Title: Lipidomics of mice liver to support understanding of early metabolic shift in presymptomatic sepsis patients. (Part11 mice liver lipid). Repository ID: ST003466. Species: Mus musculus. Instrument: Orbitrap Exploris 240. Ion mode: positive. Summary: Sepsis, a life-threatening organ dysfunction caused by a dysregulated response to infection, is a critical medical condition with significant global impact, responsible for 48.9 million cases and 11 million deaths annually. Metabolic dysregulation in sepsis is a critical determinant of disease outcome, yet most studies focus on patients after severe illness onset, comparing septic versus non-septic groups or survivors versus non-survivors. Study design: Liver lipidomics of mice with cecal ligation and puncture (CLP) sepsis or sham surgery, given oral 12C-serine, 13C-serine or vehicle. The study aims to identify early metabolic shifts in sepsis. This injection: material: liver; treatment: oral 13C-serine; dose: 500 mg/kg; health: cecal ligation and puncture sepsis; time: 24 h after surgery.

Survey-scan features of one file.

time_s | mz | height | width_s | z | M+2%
155 | 547.403 | 2.8e5 | 4 | 1 | -
155 | 519.371 | 1.8e5 | 3 | 1 | -
155 | 474.313 | 1.8e5 | 4 | 1 | -
155 | 469.081 | 2.3e5 | 4 | 1 | 28
155 | 447.100 | 2.1e5 | 4 | 1 | 29
155 | 429.089 | 1.4e5 | 4 | 1 | 20
158 | 627.419 | 4.2e5 | 5 | 1 | 11
158 | 410.399 | 4.2e5 | 4 | 1 | -
160 | 328.321 | 1.7e5 | 5 | 1 | -
162 | 456.405 | 4.3e5 | 5 | 1 | 5
163 | 530.376 | 1.5e5 | 4 | 1 | -
166 | 482.422 | 5.4e5 | 5 | 1 | 7
167 | 552.403 | 3.8e5 | 5 | 1 | -
168 | 455.334 | 1.9e5 | 4 | 1 | -
168 | 415.342 | 1.3e5 | 4 | 1 | -
172 | 282.905 | 4.0e5 | 54 | - | -
174 | 203.086 | 1.3e6 | 5 | - | -
174 | 225.043 | 7.2e5 | 4 | - | -
174 | 241.074 | 6.2e5 | 5 | - | -
174 | 299.062 | 5.0e5 | 5 | - | -
174 | 297.083 | 3.3e5 | 5 | - | -
174 | 232.928 | 3.3e5 | 44 | - | -
174 | 700.234 | 2.9e5 | 6 | - | -
175 | 642.210 | 1.1e6 | 4 | 1 | 41
175 | 684.258 | 1.1e6 | 3 | 1 | 43
175 | 389.112 | 1.1e6 | 5 | - | -
175 | 655.207 | 6.7e5 | 3 | - | -
175 | 227.450 | 3.5e5 | 5 | - | -
175 | 429.089 | 2.4e5 | 5 | - | -
175 | 359.029 | 2.3e5 | 4 | - | -
176 | 390.113 | 4.7e5 | 4 | - | -
176 | 672.206 | 3.9e5 | 4 | - | -
176 | 454.389 | 3.1e5 | 5 | - | -
176 | 350.893 | 2.6e5 | 53 | - | -
176 | 438.379 | 2.4e5 | 50 | - | -
176 | 484.385 | 2.0e5 | 7 | - | -
176 | 431.314 | 3.4e5 | 3 | - | -
178 | 225.131 | 1.4e5 | 44 | - | -
178 | 300.916 | 1.4e5 | 3 | - | -
178 | 514.395 | 1.3e5 | 44 | - | -
179 | 312.362 | 2.7e5 | 4 | 1 | -
180 | 242.121 | 1.6e5 | 45 | - | -
180 | 443.268 | 3.0e5 | 5 | 1 | -
180 | 747.593 | 2.4e5 | 3 | - | -
180 | 770.668 | 1.4e5 | 3 | - | -
181 | 588.418 | 3.5e5 | 4 | 1 | -
181 | 214.918 | 3.5e5 | 56 | - | -
181 | 515.329 | 2.8e5 | 4 | 1 | -
181 | 560.386 | 1.4e5 | 4 | 1 | -
182 | 371.240 | 3.3e5 | 5 | - | -
182 | 614.142 | 1.4e5 | 7 | 1 | -
186 | 319.263 | 2.4e5 | 3 | 1 | -
187 | 785.687 | 3.1e5 | 5 | - | -
187 | 664.551 | 2.1e5 | 3 | - | -
187 | 350.254 | 1.9e5 | 21 | - | -
187 | 636.521 | 1.3e5 | 3 | - | -
187 | 533.280 | 1.2e5 | 37 | - | -
187 | 558.422 | 1.2e5 | 30 | - | -
188 | 371.240 | 6.9e5 | 5 | 1 | -
188 | 397.272 | 5.2e5 | 5 | 1 | -
188 | 591.462 | 3.9e5 | 4 | 1 | -
188 | 772.674 | 2.8e5 | 5 | - | -
188 | 613.444 | 2.8e5 | 4 | 1 | -
188 | 331.248 | 2.7e5 | 5 | - | -
188 | 595.208 | 2.7e5 | 6 | - | -
188 | 468.390 | 2.2e5 | 44 | - | -
188 | 869.562 | 1.9e5 | 4 | - | -
188 | 573.225 | 1.8e5 | 5 | - | -
188 | 370.368 | 1.6e5 | 4 | - | -
188 | 921.507 | 1.6e5 | 5 | - | -
188 | 361.366 | 1.6e5 | 40 | - | -
188 | 284.295 | 1.5e5 | 3 | - | -
188 | 658.511 | 1.3e5 | 16 | - | -
188 | 524.371 | 1.3e5 | 5 | - | -
188 | 760.463 | 1.2e5 | 44 | - | -
188 | 739.606 | 1.4e6 | 3 | 1 | -
188 | 511.257 | 1.4e6 | 5 | 1 | 4
188 | 741.582 | 1.2e6 | 3 | 1 | 13
188 | 359.316 | 1.1e6 | 4 | 1 | -
188 | 769.574 | 1.1e6 | 3 | 1 | -
188 | 341.305 | 8.2e5 | 5 | 1 | -
188 | 791.547 | 7.1e5 | 3 | 1 | 34
188 | 853.538 | 6.8e5 | 4 | 1 | 24
188 | 527.220 | 4.6e5 | 5 | 1 | -
188 | 429.279 | 4.5e5 | 6 | 1 | -
188 | 825.534 | 3.9e5 | 3 | 1 | -
188 | 718.501 | 3.9e5 | 5 | 1 | -
188 | 818.566 | 3.8e5 | 3 | 1 | -
188 | 785.599 | 3.8e5 | 3 | - | -
188 | 768.578 | 3.0e5 | 3 | - | -
188 | 557.444 | 2.9e5 | 3 | - | -
188 | 931.533 | 2.7e5 | 4 | 1 | -
188 | 579.245 | 2.5e5 | 6 | 1 | -
188 | 846.548 | 2.3e5 | 5 | 1 | -
188 | 838.561 | 2.2e5 | 4 | 1 | -
188 | 870.552 | 2.0e5 | 7 | - | -
188 | 654.332 | 1.9e5 | 5 | 1 | -
188 | 452.395 | 1.8e5 | 45 | - | -
188 | 1034.679 | 1.8e5 | 5 | 1 | -
188 | 1006.719 | 1.7e5 | 6 | 1 | 36
